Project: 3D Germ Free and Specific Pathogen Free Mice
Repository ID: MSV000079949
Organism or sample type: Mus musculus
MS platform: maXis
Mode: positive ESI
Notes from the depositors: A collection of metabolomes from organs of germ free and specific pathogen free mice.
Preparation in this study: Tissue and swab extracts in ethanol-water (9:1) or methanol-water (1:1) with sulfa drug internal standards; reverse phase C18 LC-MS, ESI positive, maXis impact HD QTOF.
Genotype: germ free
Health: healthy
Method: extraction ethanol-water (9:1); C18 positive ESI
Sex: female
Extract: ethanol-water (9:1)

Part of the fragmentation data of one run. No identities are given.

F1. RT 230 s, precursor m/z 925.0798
```
1) 125.0348:127
2) 135.0056:146
3) 183.1387:111
4) 199.1152:68
5) 353.2694:101
6) 496.7851:82
7) 621.1541:59
8) 638.8663:122
9) 639.0020:106
10) 668.5871:118
11) 698.7418:66
12) 705.5261:92
13) 731.0443:101
14) 736.7310:115
15) 743.3663:101
16) 760.9260:73
17) 768.6718:87
18) 777.2158:82
19) 782.0391:139
20) 783.6743:87
21) 787.7866:75
22) 791.7137:97
23) 804.2979:78
24) 812.8162:94
25) 830.8293:71
26) 832.7614:78
27) 833.6393:57
28) 838.0646:71
29) 853.6510:92
30) 863.8043:87
31) 922.0141:999
32) 922.8779:101
33) 923.0349:375
34) 923.1315:75
35) 923.1738:181
```

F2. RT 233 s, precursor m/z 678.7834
```
1) 84.0891:250
2) 86.1063:156
3) 88.8852:140
4) 102.0624:196
5) 128.0780:167
6) 129.1076:999
7) 141.1101:162
8) 173.1299:147
9) 185.0975:237
10) 199.1122:138
11) 209.0532:158
12) 213.0898:160
13) 217.1399:140
14) 226.1240:271
15) 230.1138:214
16) 231.1522:147
17) 244.1318:304
18) 245.0702:149
19) 323.1036:153
20) 332.1561:151
21) 340.2108:147
22) 374.6863:140
23) 398.8152:142
24) 407.2193:147
25) 415.1600:192
26) 426.1884:140
27) 436.2811:149
28) 460.2730:147
29) 506.7946:176
30) 524.8301:160
31) 541.2507:207
32) 576.8112:151
33) 585.2545:189
34) 601.3238:169
35) 623.3006:140
36) 671.3752:142
```

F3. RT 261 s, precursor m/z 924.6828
```
1) 107.9730:93
2) 130.1333:105
3) 255.1232:50
4) 325.1653:56
5) 353.1873:45
6) 357.1320:93
7) 377.2305:68
8) 377.2575:84
9) 399.2206:83
10) 430.3024:45
11) 470.2380:65
12) 549.3094:86
13) 556.2779:83
14) 644.0823:57
15) 646.2433:90
16) 680.3473:59
17) 684.3352:56
18) 715.7589:105
19) 723.7905:47
20) 733.8365:48
21) 738.7180:54
22) 766.9698:54
23) 792.7098:89
24) 812.9353:50
25) 821.7896:62
26) 838.7151:78
27) 888.9789:72
28) 905.0477:107
29) 909.9761:45
30) 910.9117:50
31) 920.9948:60
32) 921.7249:75
33) 922.0132:999
34) 922.1276:62
35) 922.8297:47
36) 923.0203:221
```

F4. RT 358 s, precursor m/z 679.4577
```
1) 119.1077:61
2) 129.1125:69
3) 133.0952:73
4) 171.0983:82
5) 176.9614:78
6) 193.9734:72
7) 209.0875:76
8) 224.0212:73
9) 293.0167:71
10) 296.8641:72
11) 299.1495:65
12) 301.0952:112
13) 327.1463:83
14) 338.9796:79
15) 350.9971:71
16) 374.0129:67
17) 385.2406:80
18) 389.2148:72
19) 402.1883:86
20) 422.1799:76
21) 423.1812:75
22) 438.0512:69
23) 450.1786:69
24) 451.9053:82
25) 452.0236:68
26) 471.0996:58
27) 511.5443:64
28) 513.2227:86
29) 540.2609:72
30) 544.9237:69
31) 553.0465:62
32) 562.6006:90
33) 580.2101:71
34) 613.4483:58
35) 644.2880:86
36) 679.4578:999
```

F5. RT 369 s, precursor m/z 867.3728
```
1) 86.1133:53
2) 136.0885:58
3) 140.9591:52
4) 149.0777:39
5) 171.0127:46
6) 244.0942:46
7) 244.7593:40
8) 245.9830:64
9) 385.2646:54
10) 433.0239:47
11) 437.1933:100
12) 438.1975:38
13) 452.2694:46
14) 452.7853:38
15) 453.0941:79
16) 453.1664:999
17) 453.2603:43
18) 454.1710:361
19) 455.1702:124
20) 456.1701:39
21) 470.7552:59
22) 526.1472:53
23) 578.0200:61
24) 627.2825:38
25) 678.0726:38
26) 725.9898:38
27) 734.4501:46
28) 742.1794:42
29) 769.0518:38
30) 772.1971:38
31) 775.0059:42
32) 778.9843:50
33) 794.2884:46
34) 803.0803:50
35) 808.0396:38
36) 865.2681:48
```

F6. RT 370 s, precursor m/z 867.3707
```
1) 271.1140:32
2) 348.0132:30
3) 367.6549:34
4) 397.1139:36
5) 432.4364:31
6) 437.1911:62
7) 437.7104:31
8) 441.1858:31
9) 453.1654:999
10) 454.1710:381
11) 454.2259:30
12) 455.1662:110
13) 456.1686:68
14) 476.0877:32
15) 491.2088:36
16) 552.9767:37
17) 564.4602:35
18) 625.2126:40
19) 805.0188:32
```

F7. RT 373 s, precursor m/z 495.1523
```
1) 47.9469:142
2) 99.0507:106
3) 119.0904:115
4) 161.1033:101
5) 173.0800:53
6) 175.0548:124
7) 196.0943:117
8) 225.0279:122
9) 229.0865:78
10) 233.0599:57
11) 237.1195:110
12) 267.0900:147
13) 281.0718:131
14) 287.9046:140
15) 295.0790:92
16) 304.1243:129
17) 319.1600:94
18) 337.0500:135
19) 339.2213:96
20) 355.2892:140
21) 357.1163:69
22) 373.1677:117
23) 374.2129:106
24) 421.0249:108
25) 422.8296:119
26) 437.1924:999
27) 437.2473:101
28) 438.1958:347
29) 439.1920:83
30) 440.8015:64
31) 442.1757:119
32) 451.0099:67
33) 455.2117:73
34) 462.2921:83
35) 475.0515:124
```

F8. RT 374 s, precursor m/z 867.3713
```
1) 437.1932:58
2) 453.1663:999
3) 454.1687:327
4) 455.1697:117
5) 456.1810:31
```

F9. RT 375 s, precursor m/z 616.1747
```
1) 133.9934:95
2) 156.0795:123
3) 195.0075:107
4) 202.0907:109
5) 210.9947:86
6) 254.0698:114
7) 267.0316:75
8) 278.0275:116
9) 293.2007:75
10) 350.8632:73
11) 351.3772:153
12) 356.9962:91
13) 376.9829:89
14) 378.2306:121
15) 384.1530:71
16) 409.0624:75
17) 437.1912:77
18) 438.1953:75
19) 453.8133:89
20) 471.1559:73
21) 477.1900:75
22) 491.1339:82
23) 498.1429:89
24) 540.3767:87
25) 545.1607:71
26) 546.9351:78
27) 555.1712:70
28) 556.1693:105
29) 557.1598:344
30) 557.2433:78
31) 558.1667:318
32) 573.0360:89
33) 573.0978:93
34) 573.1425:91
35) 607.1824:95
36) 616.1740:999
```

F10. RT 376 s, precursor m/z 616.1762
```
1) 191.1270:36
2) 253.2150:52
3) 257.8797:35
4) 266.8659:42
5) 291.1653:42
6) 297.2205:34
7) 333.9116:40
8) 350.1374:47
9) 373.8784:38
10) 388.4780:34
11) 396.2427:46
12) 399.9789:42
13) 429.7494:44
14) 438.1970:37
15) 465.4518:35
16) 477.0683:41
17) 513.4435:49
18) 537.1191:50
19) 537.7366:53
20) 543.0045:35
21) 545.1234:37
22) 551.0010:35
23) 555.1703:88
24) 556.1830:50
25) 557.1615:422
26) 557.2271:53
27) 557.2761:35
28) 558.1643:111
29) 559.1553:44
30) 568.8181:36
31) 573.0501:35
32) 577.1164:35
33) 589.7538:41
34) 614.1802:94
35) 614.2469:43
36) 616.1750:999
```

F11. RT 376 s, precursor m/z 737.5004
```
1) 98.9894:70
2) 118.0990:76
3) 132.1042:65
4) 136.0096:76
5) 161.0100:94
6) 199.0672:98
7) 246.1199:80
8) 300.9125:113
9) 311.9566:71
10) 325.8354:67
11) 353.1157:76
12) 361.1320:80
13) 399.0174:77
14) 437.1888:255
15) 438.1923:127
16) 439.1985:67
17) 440.2008:82
18) 452.2435:74
19) 453.1599:92
20) 459.1049:68
21) 464.9073:67
22) 466.9153:80
23) 468.7513:73
24) 507.0583:80
25) 518.5188:107
26) 552.6868:77
27) 574.0546:77
28) 589.0492:62
29) 613.0104:62
30) 615.0053:67
31) 616.1742:63
32) 641.3045:80
33) 658.1620:80
34) 694.1749:73
35) 722.1752:63
36) 737.4996:999
```

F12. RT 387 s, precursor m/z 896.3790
```
1) 231.0130:128
2) 234.9056:104
3) 243.1321:145
4) 263.1704:132
5) 313.2781:96
6) 339.1151:104
7) 383.2145:106
8) 423.2017:106
9) 426.1717:117
10) 536.3086:96
11) 540.2564:80
12) 541.1116:141
13) 543.4446:87
14) 562.9921:117
15) 581.2258:82
16) 614.1738:204
17) 615.0743:130
18) 615.2172:78
19) 616.1722:903
20) 616.5591:132
21) 617.1733:999
22) 618.1913:256
23) 620.1181:85
24) 620.5191:82
25) 638.2927:102
26) 656.1699:154
27) 657.1985:80
28) 674.1332:106
29) 711.4193:100
30) 718.0942:89
31) 753.0873:80
32) 765.5653:87
33) 781.1265:100
34) 789.1082:82
35) 797.2427:139
36) 880.0031:126
```

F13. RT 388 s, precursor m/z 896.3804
```
1) 115.0561:52
2) 377.1878:45
3) 417.2325:41
4) 434.0628:50
5) 483.2541:53
6) 496.7805:41
7) 498.1948:43
8) 527.0367:43
9) 527.2010:47
10) 537.2349:46
11) 614.1994:99
12) 615.1917:64
13) 616.1767:999
14) 616.3268:58
15) 616.5894:39
16) 617.1813:383
17) 617.8932:54
18) 618.1794:192
19) 619.1766:57
20) 620.1733:41
21) 630.1934:43
22) 634.1518:39
23) 647.0922:58
24) 656.1523:92
25) 657.1636:75
26) 662.9857:51
27) 673.3497:39
28) 675.1667:56
29) 676.2621:41
30) 691.1118:53
31) 696.1167:42
32) 720.0567:51
33) 763.1041:43
34) 777.9305:41
35) 863.4067:45
36) 877.1641:40
```

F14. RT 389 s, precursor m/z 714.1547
```
1) 117.1033:123
2) 149.0120:84
3) 154.0253:101
4) 212.9540:114
5) 286.8938:131
6) 307.1862:66
7) 336.2515:78
8) 351.1724:122
9) 351.8954:95
10) 367.0721:135
11) 391.0920:103
12) 408.0821:125
13) 418.7400:135
14) 493.1537:95
15) 519.1575:91
16) 570.4599:80
17) 582.3000:74
18) 601.3188:68
19) 614.1823:68
20) 615.1782:80
21) 615.8044:80
22) 616.1758:999
23) 616.2599:114
24) 617.1818:129
25) 618.1738:78
26) 619.1931:93
27) 623.2509:76
28) 631.0516:74
29) 638.3231:78
30) 668.0725:74
31) 674.1664:78
32) 686.1453:76
33) 689.2104:78
34) 695.3140:101
35) 711.2977:85
36) 712.3425:68
```

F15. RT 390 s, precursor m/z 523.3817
```
1) 86.1056:103
2) 92.0631:91
3) 102.9014:111
4) 120.9742:101
5) 121.0682:130
6) 125.0034:96
7) 127.9723:82
8) 133.0678:91
9) 135.1209:91
10) 145.9993:81
11) 149.1018:140
12) 164.0153:96
13) 164.1579:132
14) 167.0910:113
15) 171.1166:96
16) 184.0761:999
17) 185.0807:199
18) 186.0814:254
19) 195.9720:74
20) 203.1094:82
21) 247.0939:98
22) 284.8873:70
23) 298.9469:96
24) 322.1859:77
25) 324.8065:117
26) 329.8703:98
27) 337.2639:149
28) 348.0800:98
29) 360.2148:75
30) 385.2748:190
31) 401.1886:79
32) 423.1978:123
33) 430.1494:127
34) 489.2547:99
35) 492.6594:86
36) 519.7147:81
```

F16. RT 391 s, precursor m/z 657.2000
```
1) 557.1639:103
2) 614.1819:95
3) 615.1826:43
4) 616.1760:999
5) 617.1792:459
6) 618.1787:78
7) 619.1819:31
```

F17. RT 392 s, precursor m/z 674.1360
```
1) 145.0067:51
2) 200.1402:47
3) 269.7511:62
4) 323.1609:41
5) 370.1599:52
6) 383.1956:44
7) 494.6649:67
8) 498.1461:68
9) 500.1624:39
10) 521.1364:109
11) 521.3569:46
12) 538.9780:46
13) 540.1740:52
14) 548.9645:40
15) 555.1465:45
16) 587.3240:40
17) 594.1700:108
18) 595.1805:48
19) 610.1942:44
20) 612.1727:87
21) 614.1829:115
22) 615.1854:78
23) 615.9216:43
24) 616.1745:999
25) 616.3191:47
26) 616.5797:54
27) 617.1788:328
28) 618.1839:134
29) 633.1843:43
30) 634.2187:56
31) 638.1519:68
32) 655.1676:44
33) 656.1733:202
34) 657.1620:96
35) 657.2118:42
36) 658.2383:40
```

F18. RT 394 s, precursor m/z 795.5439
```
1) 104.1148:105
2) 143.1196:122
3) 225.1714:87
4) 349.1974:89
5) 383.1411:103
6) 386.6510:128
7) 388.8665:91
8) 391.2928:91
9) 406.2213:97
10) 414.3385:112
11) 461.1907:99
12) 481.2374:89
13) 484.0498:108
14) 513.2324:139
15) 516.2632:83
16) 517.2980:85
17) 519.3345:128
18) 537.2166:85
19) 538.3967:99
20) 593.0999:118
21) 634.9882:83
22) 652.9917:97
23) 657.1790:110
24) 670.9843:103
25) 674.1960:103
26) 678.1519:141
27) 679.1602:103
28) 679.2949:87
29) 690.1454:103
30) 716.3278:97
31) 719.2889:101
32) 736.9898:91
33) 747.3169:95
34) 775.1111:85
35) 779.1343:97
36) 795.5431:999
```

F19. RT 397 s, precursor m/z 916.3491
```
1) 105.1170:66
2) 161.0050:87
3) 203.0471:63
4) 299.1532:91
5) 321.2055:68
6) 392.2408:82
7) 443.1213:62
8) 483.2496:63
9) 485.2618:64
10) 506.4680:68
11) 578.1679:79
12) 594.1655:108
13) 595.1851:75
14) 611.2206:62
15) 616.1790:108
16) 617.1771:112
17) 618.1895:68
18) 619.2130:63
19) 638.1570:111
20) 638.3110:68
21) 639.3244:64
22) 651.5292:82
23) 652.3007:71
24) 655.2335:72
25) 656.0835:68
26) 656.1656:999
27) 656.6743:66
28) 657.1676:453
29) 658.1658:86
30) 659.1634:104
31) 733.2114:68
32) 792.1887:68
33) 837.0111:67
34) 913.0180:74
35) 914.3459:67
36) 916.3366:100
```

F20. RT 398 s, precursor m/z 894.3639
```
1) 104.1147:42
2) 139.0258:47
3) 270.0840:53
4) 274.1401:50
5) 284.0424:46
6) 309.2522:42
7) 317.1427:51
8) 358.9257:45
9) 368.9635:76
10) 405.2600:61
11) 423.3860:42
12) 449.7067:67
13) 462.2317:43
14) 477.1076:46
15) 520.3403:42
16) 532.6232:46
17) 556.7603:44
18) 558.2951:53
19) 566.3208:81
20) 569.3257:43
21) 595.5418:50
22) 614.1739:65
23) 615.1732:69
24) 615.3162:56
25) 615.4937:59
26) 616.1743:999
27) 616.2759:46
28) 617.1800:560
29) 618.1818:229
30) 618.3574:44
31) 619.1816:54
32) 658.1982:45
33) 689.1686:54
34) 697.1341:42
35) 703.1672:49
36) 855.0678:55
```

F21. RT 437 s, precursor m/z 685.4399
```
1) 142.9437:58
2) 201.0130:59
3) 221.8549:73
4) 222.0859:63
5) 243.0987:63
6) 257.1209:76
7) 284.1198:62
8) 310.2321:76
9) 325.2138:122
10) 341.1746:78
11) 343.2226:157
12) 344.2303:59
13) 347.1966:113
14) 349.2116:113
15) 356.1934:69
16) 357.1432:64
17) 364.1988:58
18) 365.1386:999
19) 365.2060:919
20) 365.2641:86
21) 366.0486:77
22) 366.1396:346
23) 366.2096:454
24) 367.2239:310
25) 368.2344:204
26) 377.1822:89
27) 397.2133:66
28) 399.1292:76
29) 463.3277:57
30) 535.1775:84
31) 541.2603:54
32) 561.3904:68
33) 605.4268:75
34) 622.0015:58
35) 646.1523:87
36) 683.4197:85
```

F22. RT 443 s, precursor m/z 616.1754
```
1) 75.0507:64
2) 204.9749:69
3) 206.1234:75
4) 210.2621:65
5) 257.1112:88
6) 278.1537:72
7) 279.1359:71
8) 291.2639:67
9) 291.9530:64
10) 313.0322:72
11) 341.3154:92
12) 371.1548:60
13) 376.9446:80
14) 395.0411:69
15) 399.0734:61
16) 407.2195:92
17) 471.9376:60
18) 485.3145:71
19) 498.1547:83
20) 499.1714:77
21) 503.2300:59
22) 512.1521:71
23) 554.5208:72
24) 555.1696:75
25) 556.6432:68
26) 557.1614:404
27) 557.2177:165
28) 558.1676:88
29) 558.2296:89
30) 558.3564:76
31) 560.1663:84
32) 587.3335:59
33) 613.4048:76
34) 614.1831:192
35) 614.3011:85
36) 616.1755:999
```

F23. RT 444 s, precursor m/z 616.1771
```
1) 86.1099:100
2) 89.0131:52
3) 101.0733:78
4) 159.0394:78
5) 165.0997:68
6) 272.1636:52
7) 275.9644:61
8) 300.1455:59
9) 309.1313:58
10) 314.0894:60
11) 325.1950:65
12) 335.2550:59
13) 337.1101:53
14) 338.8423:66
15) 355.9171:61
16) 365.1111:85
17) 380.4508:70
18) 383.2320:68
19) 411.0932:61
20) 415.2469:57
21) 424.3292:70
22) 451.1811:57
23) 499.4443:65
24) 512.0281:67
25) 523.2942:53
26) 543.1461:60
27) 545.1957:59
28) 556.1157:54
29) 556.1672:65
30) 557.1635:308
31) 557.2460:53
32) 558.1144:86
33) 558.1656:116
34) 559.1686:58
35) 614.1805:83
36) 616.1761:999
```

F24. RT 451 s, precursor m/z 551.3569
```
1) 92.0652:117
2) 122.0743:102
3) 125.0215:104
4) 131.0374:97
5) 169.0352:72
6) 183.1872:83
7) 184.0776:87
8) 185.1348:108
9) 186.0854:95
10) 197.0757:98
11) 215.0975:106
12) 227.2134:100
13) 256.1371:91
14) 258.1516:72
15) 275.0925:100
16) 275.1947:98
17) 277.1470:123
18) 277.2167:91
19) 289.1477:81
20) 296.9709:100
21) 301.1483:89
22) 316.2057:132
23) 319.1251:87
24) 339.1560:95
25) 339.2219:72
26) 346.1324:85
27) 367.3239:72
28) 367.3544:81
29) 372.1630:93
30) 391.7886:87
31) 412.3423:74
32) 465.2425:87
33) 513.0931:81
34) 533.3353:112
35) 549.2908:144
36) 551.3557:999
```

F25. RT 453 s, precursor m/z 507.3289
```
1) 129.0380:111
2) 135.0978:99
3) 136.0583:133
4) 151.1549:99
5) 164.9509:152
6) 185.0589:111
7) 227.1232:139
8) 229.1107:94
9) 235.2074:111
10) 256.8849:96
11) 278.7506:69
12) 296.0771:99
13) 301.1437:79
14) 307.0922:92
15) 323.9867:129
16) 338.1021:105
17) 349.1117:126
18) 359.0462:152
19) 385.1707:84
20) 389.2857:148
21) 391.3672:103
22) 395.1831:116
23) 397.1020:73
24) 397.2684:81
25) 401.1089:99
26) 421.2291:88
27) 429.0616:86
28) 429.3252:144
29) 442.9245:118
30) 449.2010:111
31) 471.3286:81
32) 489.3162:101
33) 504.2827:103
34) 505.3256:141
35) 505.3814:77
36) 507.3297:999
```

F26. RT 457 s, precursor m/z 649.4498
```
1) 133.9796:109
2) 144.0698:96
3) 167.1126:94
4) 184.0741:201
5) 194.9992:105
6) 201.1311:125
7) 222.8922:109
8) 242.8503:105
9) 293.1667:90
10) 294.1613:131
11) 314.9552:103
12) 317.2100:103
13) 325.0287:98
14) 327.2256:127
15) 338.1020:107
16) 344.8240:98
17) 345.2043:122
18) 345.2708:125
19) 347.2163:109
20) 390.2943:138
21) 401.1726:131
22) 407.8171:96
23) 426.7425:90
24) 431.8620:109
25) 437.1617:101
26) 441.1942:94
27) 462.9850:135
28) 522.9645:96
29) 565.2303:107
30) 583.2933:109
31) 590.3286:92
32) 612.3808:98
33) 621.3862:98
34) 634.3917:105
35) 647.1879:111
36) 649.4493:999
```

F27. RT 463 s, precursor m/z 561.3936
```
1) 142.8652:115
2) 142.9507:160
3) 151.1599:139
4) 164.9302:173
5) 179.1205:139
6) 222.8834:139
7) 239.0797:127
8) 242.2869:139
9) 244.9832:133
10) 253.1488:191
11) 258.8225:182
12) 275.1120:142
13) 284.2771:164
14) 291.2232:145
15) 292.9252:154
16) 293.1747:327
17) 294.1717:176
18) 294.8779:145
19) 295.1715:157
20) 303.0198:203
21) 303.1686:118
22) 305.2211:170
23) 334.3625:188
24) 343.1908:121
25) 346.2061:151
26) 352.8471:130
27) 354.0131:130
28) 360.1508:148
29) 371.2275:164
30) 375.1020:182
31) 383.1215:157
32) 387.0183:121
33) 411.2729:154
34) 424.8107:118
35) 481.2459:124
36) 561.3931:999
```

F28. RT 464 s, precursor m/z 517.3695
```
1) 89.0129:80
2) 143.0236:135
3) 143.0481:70
4) 160.9570:62
5) 177.0355:78
6) 191.1380:64
7) 201.0888:58
8) 206.8888:60
9) 214.2351:88
10) 227.1232:71
11) 245.1417:79
12) 248.1292:57
13) 255.0911:87
14) 287.2003:77
15) 297.0869:78
16) 318.0106:71
17) 331.2038:57
18) 333.2328:54
19) 339.1299:69
20) 361.1548:60
21) 367.1977:71
22) 383.0940:61
23) 389.2700:56
24) 390.2550:84
25) 391.6975:77
26) 392.2643:60
27) 403.9564:58
28) 406.8582:69
29) 447.3112:61
30) 449.1714:62
31) 457.2542:70
32) 472.2871:67
33) 485.3141:73
34) 503.3144:56
35) 506.3560:80
36) 517.3702:999
```

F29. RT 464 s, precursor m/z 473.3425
```
1) 108.0307:96
2) 151.9845:77
3) 163.1458:94
4) 164.9279:73
5) 166.0632:61
6) 181.8523:48
7) 193.1687:57
8) 220.9526:102
9) 225.1473:78
10) 243.1787:82
11) 275.1679:68
12) 307.1095:57
13) 309.2451:50
14) 310.7887:80
15) 346.3723:64
16) 357.1503:71
17) 363.1597:71
18) 363.2809:109
19) 369.2155:59
20) 372.1624:94
21) 397.1772:78
22) 413.1574:119
23) 415.2855:66
24) 425.8805:61
25) 471.3062:69
26) 473.3420:999
```

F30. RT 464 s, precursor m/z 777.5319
```
1) 177.1122:96
2) 184.0803:123
3) 261.1075:100
4) 310.2037:103
5) 321.1377:94
6) 333.1602:84
7) 345.2345:142
8) 346.2391:98
9) 350.1673:82
10) 354.0764:100
11) 362.7393:98
12) 371.1699:90
13) 377.8596:121
14) 389.3092:82
15) 393.1545:90
16) 393.2925:115
17) 406.2289:78
18) 406.3091:82
19) 429.2716:94
20) 437.1949:111
21) 449.2893:82
22) 474.2851:94
23) 499.4464:80
24) 503.9121:78
25) 535.1125:82
26) 537.3877:111
27) 538.0779:86
28) 591.8315:92
29) 637.3691:115
30) 662.1971:111
31) 687.9792:80
32) 710.0045:96
33) 716.4122:94
34) 750.0031:100
35) 775.6307:135
36) 777.5291:999
```

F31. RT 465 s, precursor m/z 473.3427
```
1) 78.9784:41
2) 118.9821:54
3) 135.1232:33
4) 147.0917:42
5) 156.0697:62
6) 171.0152:57
7) 211.0698:63
8) 222.8892:34
9) 229.0836:44
10) 238.0787:37
11) 239.1842:41
12) 251.0530:40
13) 267.1649:47
14) 277.7658:33
15) 278.8867:54
16) 280.9920:38
17) 285.1390:38
18) 296.0600:42
19) 306.9320:45
20) 311.1708:38
21) 329.2172:43
22) 341.2711:48
23) 345.1748:43
24) 346.1598:33
25) 357.2217:50
26) 371.9746:35
27) 382.1920:44
28) 385.2956:35
29) 390.8090:41
30) 403.9525:37
31) 439.3131:38
32) 456.7528:40
33) 458.4197:58
34) 466.9156:34
35) 471.3157:77
36) 473.3448:999
```

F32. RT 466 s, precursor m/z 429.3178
```
1) 80.9566:39
2) 86.1114:44
3) 87.1028:64
4) 91.0608:44
5) 98.9915:30
6) 149.1164:43
7) 168.1420:42
8) 174.1330:50
9) 184.9994:36
10) 194.0622:30
11) 198.8851:42
12) 215.0535:36
13) 226.1267:34
14) 245.0018:43
15) 289.2014:48
16) 299.9823:32
17) 304.2147:31
18) 308.7875:32
19) 321.2161:34
20) 324.3278:83
21) 325.3274:48
22) 326.3273:44
23) 327.0783:35
24) 330.8169:40
25) 339.6793:39
26) 345.7918:51
27) 372.1587:31
28) 374.2362:34
29) 389.2740:37
30) 391.1117:31
31) 393.2374:34
32) 394.2393:34
33) 401.9215:31
34) 410.3260:31
35) 427.3299:41
36) 429.3173:999
```

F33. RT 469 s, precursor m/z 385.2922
```
1) 82.9575:34
2) 95.0933:31
3) 97.1080:42
4) 102.1006:34
5) 123.1218:23
6) 135.0864:37
7) 142.9603:30
8) 149.1381:42
9) 183.0177:17
10) 198.0927:35
11) 204.0483:24
12) 223.2070:21
13) 226.0851:20
14) 240.0675:36
15) 241.0355:28
16) 262.1720:20
17) 267.3080:23
18) 297.8620:26
19) 301.1681:25
20) 321.1914:32
21) 321.3517:18
22) 322.3181:32
23) 324.0013:22
24) 324.3269:423
25) 325.0970:17
26) 325.3346:66
27) 326.3316:22
28) 327.0857:25
29) 328.0787:40
30) 341.2016:18
31) 368.3302:35
32) 374.7827:20
33) 381.2097:23
34) 382.1612:25
35) 382.3555:27
36) 385.2910:999
```

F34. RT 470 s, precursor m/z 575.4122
```
1) 96.9749:72
2) 104.1168:85
3) 114.9303:73
4) 133.0931:84
5) 151.1599:69
6) 164.9243:107
7) 184.0706:58
8) 186.0771:64
9) 211.1682:81
10) 276.9351:56
11) 280.1864:113
12) 295.1989:82
13) 296.3510:100
14) 297.2517:55
15) 309.1441:52
16) 311.0554:58
17) 325.1723:78
18) 330.0909:56
19) 343.2168:75
20) 365.1212:64
21) 371.1549:62
22) 380.0114:94
23) 387.1632:88
24) 390.1729:61
25) 436.1776:62
26) 449.3783:49
27) 455.1572:52
28) 461.2434:69
29) 513.3281:62
30) 517.1443:70
31) 522.2742:96
32) 558.3895:50
33) 572.3135:50
34) 573.3749:67
35) 573.4411:70
36) 575.4104:999
```

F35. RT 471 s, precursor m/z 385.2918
```
1) 97.1118:98
2) 125.9342:45
3) 145.1071:90
4) 159.1214:48
5) 179.1444:98
6) 185.1102:40
7) 189.0770:50
8) 206.9746:91
9) 228.0287:65
10) 237.2268:87
11) 249.2263:61
12) 249.2483:56
13) 265.2545:96
14) 286.3284:91
15) 297.1862:61
16) 323.3357:70
17) 323.7183:51
18) 324.1297:41
19) 324.3252:603
20) 325.3281:216
21) 325.3884:109
22) 326.3334:66
23) 327.0746:41
24) 341.1646:62
25) 347.2978:41
26) 349.3011:37
27) 359.2006:81
28) 362.2889:41
29) 369.0398:43
30) 383.1524:34
31) 385.2932:999
```

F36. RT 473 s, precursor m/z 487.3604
```
1) 84.0982:67
2) 126.0614:68
3) 149.0654:43
4) 150.1376:54
5) 155.0458:61
6) 161.1463:56
7) 164.9228:42
8) 175.0339:50
9) 191.0447:52
10) 199.0309:67
11) 210.1295:66
12) 224.1285:49
13) 241.0724:35
14) 285.2330:54
15) 306.1942:77
16) 311.2200:63
17) 316.1913:41
18) 345.2302:62
19) 353.2168:43
20) 371.1547:69
21) 372.1510:28
22) 374.1632:49
23) 403.1659:35
24) 411.1357:34
25) 435.5216:38
26) 437.1867:50
27) 438.1432:55
28) 444.1260:49
29) 484.4695:42
30) 487.3584:999
```

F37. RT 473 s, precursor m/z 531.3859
```
1) 95.0564:88
2) 97.9678:67
3) 119.0948:86
4) 143.0206:125
5) 178.0977:86
6) 179.1098:78
7) 184.0705:70
8) 194.1231:73
9) 197.1927:89
10) 214.8437:95
11) 218.8686:66
12) 233.1147:64
13) 246.9315:98
14) 259.0495:92
15) 265.1478:75
16) 284.2704:79
17) 291.2401:83
18) 301.0540:82
19) 310.3614:92
20) 312.7614:63
21) 318.9330:86
22) 329.2389:88
23) 334.0208:95
24) 343.2276:75
25) 355.2745:119
26) 357.1729:76
27) 365.1969:79
28) 386.1740:70
29) 407.0388:103
30) 415.2289:73
31) 461.1648:63
32) 467.6762:81
33) 480.0561:67
34) 480.3436:95
35) 529.8422:69
36) 531.3864:999
```

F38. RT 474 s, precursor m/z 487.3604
```
1) 63.9723:88
2) 159.1066:48
3) 192.1069:41
4) 194.1178:37
5) 202.0628:76
6) 215.0976:48
7) 237.1904:40
8) 240.0923:63
9) 257.1211:41
10) 292.0994:37
11) 298.2706:47
12) 314.9204:69
13) 315.1921:54
14) 332.1021:35
15) 332.2072:52
16) 337.1602:59
17) 340.4092:36
18) 345.2270:71
19) 365.2924:55
20) 371.1590:83
21) 393.2892:38
22) 404.0171:37
23) 418.1388:43
24) 427.2237:70
25) 430.2119:66
26) 437.1914:72
27) 443.2975:52
28) 445.2626:54
29) 450.9940:50
30) 469.3721:40
31) 478.1553:37
32) 483.3245:47
33) 483.4949:29
34) 484.2097:47
35) 487.3583:999
```

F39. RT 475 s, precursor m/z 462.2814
```
1) 50.9583:151
2) 89.0672:235
3) 91.1007:129
4) 123.0891:153
5) 123.1196:126
6) 133.0771:117
7) 135.0009:144
8) 144.0652:153
9) 145.1121:108
10) 147.0532:124
11) 149.0947:108
12) 157.0771:126
13) 162.1294:138
14) 169.1023:133
15) 170.9607:120
16) 175.0419:113
17) 181.1242:237
18) 190.1300:171
19) 191.1314:126
20) 232.9662:138
21) 240.9954:176
22) 251.8917:144
23) 266.1361:122
24) 283.1355:140
25) 289.2050:147
26) 325.1795:133
27) 327.1827:149
28) 343.2190:124
29) 350.1589:198
30) 369.2540:124
31) 402.2563:117
32) 404.2645:113
33) 427.2029:117
34) 435.2398:151
35) 438.1975:149
36) 462.2828:999
```

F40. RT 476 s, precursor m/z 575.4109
```
1) 164.9331:89
2) 176.0664:103
3) 180.8994:87
4) 182.9962:105
5) 204.0710:111
6) 247.2504:99
7) 283.2659:79
8) 283.9019:83
9) 286.1740:75
10) 288.8772:87
11) 290.2107:103
12) 291.2118:117
13) 293.1907:115
14) 297.2380:99
15) 307.2023:135
16) 309.1969:127
17) 311.2692:72
18) 311.2938:155
19) 322.2753:99
20) 329.2628:93
21) 331.2150:81
22) 343.2204:85
23) 371.0056:87
24) 373.1605:73
25) 375.3332:91
26) 402.1490:77
27) 456.2180:73
28) 458.2668:73
29) 485.0956:101
30) 491.3414:83
31) 513.3270:87
32) 515.3647:105
33) 572.4039:87
34) 573.3364:119
35) 573.4316:99
36) 575.4094:999
```
